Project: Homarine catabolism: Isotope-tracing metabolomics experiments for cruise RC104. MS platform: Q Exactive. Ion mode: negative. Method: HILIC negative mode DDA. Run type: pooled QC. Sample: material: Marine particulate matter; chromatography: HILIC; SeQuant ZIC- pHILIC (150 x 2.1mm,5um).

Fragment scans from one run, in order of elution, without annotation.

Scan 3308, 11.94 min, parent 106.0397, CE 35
'59.9952','26' '62.0840','7' '64.0180','102' '65.0132','132' '102.9220','13' '103.9190','18' '106.0398','999'

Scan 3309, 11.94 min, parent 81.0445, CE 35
'64.0180','46' '65.0132','184' '81.0445','999'

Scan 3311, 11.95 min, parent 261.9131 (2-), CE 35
'60.9918','169' '64.5739','93' '69.5490','84' '70.2750','103' '70.3477','93' '71.5446','81' '74.9924','305' '85.1938','98' '88.0722','118' '92.4294','94' '103.0621','107' '103.8475','85' '104.4862','93' '120.1900','94' '204.3532','90' '209.4532','104' '209.9517','102' '218.4655','264' '218.4781','162' '222.4430','144' '222.9435','201' '231.9493','189' '235.4329','144' '235.9325','390' '236.4341','200' '244.9386','388' '245.4386','101' '256.5446','90' '257.9286','999' '258.4292','294' '261.9125','700' '270.9177','747' '271.4184','211' '279.9220','112' '428.8849','148' '476.8414','91'

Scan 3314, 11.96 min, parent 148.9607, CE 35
'65.0291','6' '74.9926','570' '75.9934','13' '90.9325','13' '90.9700','9' '106.0399','17' '148.9610','999'

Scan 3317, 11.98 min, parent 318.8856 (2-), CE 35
'61.9141','70' '61.9871','75' '67.2191','71' '70.1346','87' '123.6673','67' '143.8042','89' '224.2329','73' '231.9424','95' '244.9330','305' '245.4325','157' '253.9369','97' '253.9501','104' '257.9213','315' '258.4222','82' '266.4420','79' '266.9275','203' '266.9413','999' '270.9133','110' '270.9285','79' '271.4138','146' '279.9171','522' '279.9329','154' '280.4179','237' '283.9035','151' '283.9200','122' '288.9201','96' '291.9716','72' '292.4045','101' '292.9213','600' '292.9524','115' '293.4061','88' '305.8971','193' '310.9304','253' '310.9517','189' '437.2899','79' '472.6317','75'

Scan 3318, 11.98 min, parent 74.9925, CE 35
'74.9925','999'

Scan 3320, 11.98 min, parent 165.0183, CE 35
'79.9560','17' '82.0397','39' '90.9701','133' '121.0283','999' '122.0314','10' '149.0086','67' '165.0186','111'

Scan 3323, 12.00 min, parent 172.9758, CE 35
'57.0335','12' '59.0126','21' '65.0132','18' '67.0288','13' '74.9925','452' '80.0841','11' '82.0731','10' '85.0646','28' '87.0187','11' '90.9701','90' '91.0290','20' '111.0439','38' '111.0804','25' '111.9300','10' '119.0238','14' '129.0545','115' '132.0558','50' '132.9832','999' '133.9841','31' '137.9515','12' '140.8704','11' '146.0352','29' '146.0712','16' '149.9617','14' '154.9464','388' '155.0339','19' '159.1936','12' '172.9760','798'

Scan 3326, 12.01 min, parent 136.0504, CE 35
'61.9872','467' '63.9612','489' '64.9691','270' '82.9761','265' '106.0398','282' '109.0398','371' '118.0399','357' '133.9845','401' '136.0509','999'

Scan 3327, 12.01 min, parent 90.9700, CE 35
'50.0024','30' '74.9895','82' '89.0301','6' '90.9701','999'

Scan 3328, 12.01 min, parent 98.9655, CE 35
'60.9918','999' '75.0728','877' '97.0540','833'

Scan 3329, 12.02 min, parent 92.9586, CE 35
'65.0132','821' '65.0384','260' '65.9972','311' '66.0086','91' '73.0103','760' '74.9895','328' '90.9701','322' '92.9586','999'
